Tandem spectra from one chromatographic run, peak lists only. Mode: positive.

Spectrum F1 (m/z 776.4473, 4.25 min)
(337.2509, 92);(462.2656, 999);(463.2690, 294);(464.2687, 91);(480.2757, 701);(481.2794, 218);(498.2866, 660);(499.2903, 212);(516.2968, 377);(517.3010, 105)

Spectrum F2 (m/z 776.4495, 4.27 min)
(337.2517, 100);(462.2664, 999);(463.2699, 297);(464.2685, 94);(480.2769, 680);(481.2807, 210);(498.2874, 601);(499.2908, 186);(516.2976, 280);(517.3014, 90)

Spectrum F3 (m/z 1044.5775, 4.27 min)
(462.2602, 367);(463.2674, 415);(480.2769, 578);(498.2848, 944);(499.2860, 312);(516.2971, 808);(517.3011, 314);(1031.5845, 999);(1032.5825, 666);(1033.5938, 488)

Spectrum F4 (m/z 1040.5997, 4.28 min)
(462.2624, 210);(480.2762, 369);(498.2894, 535);(499.2905, 190);(516.2973, 614);(517.3043, 137);(533.3238, 156);(1031.5938, 999);(1032.5933, 439);(1033.6001, 167)

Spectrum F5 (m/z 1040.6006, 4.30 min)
(462.2645, 287);(480.2752, 359);(482.2868, 147);(498.2868, 577);(499.2884, 264);(516.2994, 663);(517.3006, 214);(1031.5914, 999);(1032.5911, 621);(1033.5973, 197)

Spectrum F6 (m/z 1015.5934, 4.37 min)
(337.2548, 72);(462.2628, 999);(463.2669, 303);(464.2686, 129);(480.2782, 526);(481.2853, 137);(498.2896, 541);(499.2889, 242);(516.2996, 215);(517.3076, 72)

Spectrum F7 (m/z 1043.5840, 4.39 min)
(462.2724, 389);(480.2770, 466);(498.2839, 969);(499.2877, 333);(516.3001, 936);(517.3024, 428);(533.3223, 192);(1031.5957, 999);(1032.5903, 809);(1033.5757, 235)

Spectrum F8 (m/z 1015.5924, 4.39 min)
(462.2660, 879);(463.2691, 305);(464.2691, 142);(474.1917, 175);(480.2755, 999);(481.2823, 147);(498.2886, 997);(499.2892, 389);(500.2872, 128);(516.2994, 335)

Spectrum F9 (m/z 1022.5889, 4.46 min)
(462.2718, 198);(480.2793, 204);(498.2878, 602);(499.2950, 225);(516.3030, 999);(517.3071, 169);(518.3022, 124);(1013.5902, 161);(1014.6003, 144);(1015.6006, 141)

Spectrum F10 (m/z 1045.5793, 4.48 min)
(462.2737, 390);(480.2795, 717);(498.2935, 774);(499.2937, 305);(516.2978, 999);(517.2966, 343);(538.2792, 267);(1031.5983, 779);(1032.5946, 484);(1033.6023, 316)

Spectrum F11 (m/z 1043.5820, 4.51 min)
(462.2634, 363);(480.2740, 622);(498.2890, 999);(499.2806, 240);(516.2986, 984);(517.3001, 292);(533.3187, 238);(1031.5852, 743);(1032.5879, 680);(1033.5848, 483)

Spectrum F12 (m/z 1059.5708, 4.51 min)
(319.2401, 80);(462.2670, 830);(463.2712, 283);(480.2790, 999);(481.2852, 179);(498.2859, 601);(499.2902, 178);(516.2987, 325);(551.2094, 94);(1031.5959, 266)

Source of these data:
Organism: Mus musculus
Mass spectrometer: maXis
Preparation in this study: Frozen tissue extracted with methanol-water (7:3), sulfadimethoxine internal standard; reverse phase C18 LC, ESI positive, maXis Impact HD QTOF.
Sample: background: antibiotic treated (ampicillin, vancomycin, neomycin, metronidazole); health: healthy; extract: methanol-water (7:3); material: gall bladder; treatment: vehicle gavage; method: C18 reverse phase, ESI positive, maXis Impact HD
Title: Antibiotic Mice All Tissue
Repository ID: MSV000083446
